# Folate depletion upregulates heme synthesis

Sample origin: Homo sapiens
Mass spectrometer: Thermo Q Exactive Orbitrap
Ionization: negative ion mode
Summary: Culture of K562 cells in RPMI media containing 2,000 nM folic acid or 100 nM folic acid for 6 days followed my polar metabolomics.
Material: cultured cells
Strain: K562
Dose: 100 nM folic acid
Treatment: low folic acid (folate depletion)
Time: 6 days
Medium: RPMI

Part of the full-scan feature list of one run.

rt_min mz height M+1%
9.66 188.020 8.6e4 -
9.66 323.079 8.6e4 -
9.66 474.089 7.6e4 36
9.66 354.047 7.5e4 -
9.68 335.062 2.4e5 -
9.68 353.063 8.4e4 -
9.70 146.051 7.5e5 -
9.70 74.025 7.0e5 -
9.70 174.047 6.4e5 -
9.70 147.043 5.2e5 -
9.70 78.959 4.7e5 -
9.70 173.009 4.0e5 -
9.70 202.003 3.5e5 -
9.70 262.056 3.4e5 -
9.70 143.108 3.3e5 -
9.70 186.026 2.7e5 -
9.70 315.068 2.4e5 27
9.70 145.998 2.0e5 -
9.70 371.073 2.0e5 21
9.70 379.052 2.0e5 8
9.70 298.056 1.9e5 -
9.70 146.026 1.7e5 -
9.70 184.002 1.1e5 -
9.70 265.056 9.6e4 -
9.70 100.040 8.4e4 -
9.70 228.051 8.3e4 -
9.70 328.067 8.2e4 -
9.71 331.046 2.1e5 -
9.73 112.040 6.0e5 -
9.73 192.051 4.8e5 -
9.73 175.038 4.8e5 -
9.73 152.059 3.5e5 -
9.73 215.020 3.5e5 -
9.73 122.985 3.1e5 -
9.73 218.067 1.9e5 -
9.73 168.043 1.5e5 -
9.73 351.094 1.5e5 -
9.73 196.023 1.3e5 -
9.73 199.170 1.2e5 -
9.73 468.129 1.2e5 12
9.73 337.063 1.2e5 -
9.73 154.998 1.0e5 -
9.73 87.045 9.5e4 -
9.73 321.073 9.2e4 -
9.73 331.055 7.6e4 -
9.75 329.112 6.7e5 13
9.75 271.045 7.4e4 -
9.77 214.036 4.0e5 -
9.77 343.076 3.9e5 13
9.77 152.012 1.7e5 -
9.77 316.084 1.7e5 20
9.77 264.072 1.6e5 -
9.77 201.052 1.3e5 -
9.77 241.035 1.2e5 -
9.77 216.051 1.1e5 -
9.77 129.032 9.4e4 -
9.77 226.048 8.5e4 -
9.77 383.083 7.6e4 -
9.80 323.062 2.7e5 -
9.80 278.088 2.1e5 5
9.80 300.036 1.3e5 -
9.80 326.052 1.2e5 -
9.80 95.962 1.1e5 -
9.82 280.056 2.7e5 -
9.82 313.022 1.2e5 -
9.82 281.078 8.5e4 -
9.84 181.014 7.2e5 8
9.84 301.065 5.5e5 11
9.84 320.062 4.7e5 9
9.84 329.061 2.0e5 -
9.84 300.049 1.7e5 -
9.84 184.025 1.2e5 -
9.84 182.009 1.1e5 -
9.84 373.016 9.5e4 -
9.84 351.057 8.9e4 -
9.86 341.024 8.2e4 -
9.87 201.040 5.1e5 -
9.87 303.036 4.9e5 -
9.87 343.048 2.9e5 10
9.87 275.041 2.1e5 -
9.87 278.068 1.5e5 -
9.87 386.073 1.4e5 -
9.87 315.096 1.2e5 -
9.87 254.030 1.1e5 -
9.87 137.024 8.2e4 -
9.87 239.003 8.1e4 -
9.87 303.024 8.0e4 -
9.89 342.046 2.3e5 -
9.89 321.046 1.4e5 -
9.89 328.031 1.4e5 -
9.89 411.068 8.8e4 -
9.91 137.041 4.0e5 -
9.91 211.025 3.4e5 -
9.91 273.025 3.3e5 -
9.91 198.041 3.1e5 -
9.91 367.052 2.3e5 -
9.91 247.045 2.3e5 -
9.91 187.988 2.0e5 -
9.91 249.025 2.0e5 -
9.91 196.025 1.9e5 -
9.91 304.044 1.9e5 -
9.91 133.027 1.8e5 -
9.91 334.125 1.7e5 -
9.91 299.041 1.7e5 -
9.91 189.004 1.7e5 -
9.91 326.026 1.3e5 -
9.91 269.030 1.3e5 -
9.91 200.056 9.8e4 -
9.91 512.052 9.8e4 -
9.91 257.030 9.8e4 -
9.91 182.993 9.5e4 -
9.91 309.031 9.4e4 -
9.91 272.054 9.1e4 -
9.91 313.067 9.0e4 -
9.91 268.075 8.9e4 -
9.91 269.041 8.8e4 -
9.91 277.056 7.7e4 -
9.93 361.041 6.0e5 -
9.95 217.035 3.9e5 -
9.95 206.067 3.4e5 -
9.95 229.035 3.1e5 -
9.95 244.046 2.3e5 -
9.95 362.073 1.8e5 -
9.95 286.057 1.6e5 -
9.95 358.018 1.5e5 -
9.95 204.051 1.5e5 -
9.95 132.037 1.3e5 -
9.95 385.041 1.3e5 -
9.95 267.025 1.1e5 -
9.95 197.020 9.9e4 -
9.95 448.110 8.5e4 -
9.95 141.019 8.4e4 -
9.95 152.035 7.7e4 -
9.95 304.082 7.6e4 -
9.96 306.047 4.7e5 9
9.96 462.082 2.6e5 27
9.96 309.046 1.9e5 -
9.96 240.015 1.0e5 -
9.98 308.079 7.5e5 10
9.98 229.012 7.2e5 -
9.98 322.078 6.8e5 14
9.98 274.057 6.4e5 12
9.98 228.028 4.6e5 -
9.98 308.062 4.3e5 13
9.98 243.014 4.1e5 9
9.98 261.025 4.1e5 -
9.98 290.051 2.9e5 13
9.98 187.025 2.8e5 -
9.98 246.062 1.6e5 -
9.98 492.075 1.5e5 -
9.98 346.056 1.4e5 -
9.98 447.991 1.4e5 27
9.98 271.057 1.3e5 -
9.98 314.052 1.3e5 -
9.98 284.041 1.2e5 -
9.98 168.030 1.1e5 -
9.98 232.046 1.0e5 -
9.98 362.045 9.3e4 -
9.98 524.068 8.8e4 -
9.98 194.009 8.6e4 -
9.98 374.073 8.3e4 -
9.98 237.004 8.0e4 -
10.00 337.105 7.6e5 12
10.00 319.076 2.0e5 12
10.00 644.141 7.3e4 29
10.02 116.035 3.6e5 -
10.02 336.110 2.0e5 -
10.02 282.083 1.4e5 -
10.02 509.069 1.3e5 -
10.02 337.077 1.2e5 -
10.02 268.030 1.2e5 -
10.02 283.021 1.2e5 -
10.02 176.056 9.4e4 -
10.02 400.052 8.3e4 -
10.04 460.073 1.0e5 -
10.04 415.033 8.1e4 -
10.05 675.121 3.2e5 21
10.05 166.998 2.2e5 -
10.05 125.047 2.2e5 -
10.05 524.101 1.1e5 27
10.05 164.049 8.7e4 -
10.05 697.103 8.6e4 20
10.07 487.100 2.7e5 14
10.07 359.037 2.4e5 -
10.07 428.027 2.1e5 14
10.07 335.043 1.1e5 23
10.09 364.069 5.1e5 11
10.09 429.058 4.6e5 15
10.09 273.038 3.1e5 11
10.09 259.022 3.1e5 -
10.09 186.038 2.4e5 -
10.09 298.069 2.2e5 15
10.09 351.102 1.3e5 -
10.09 529.082 1.3e5 18
10.09 363.073 1.0e5 -
10.09 415.052 9.1e4 22
10.09 944.141 8.7e4 -
10.09 609.083 8.3e4 -
10.11 313.044 3.1e5 -
10.11 323.028 2.3e5 -
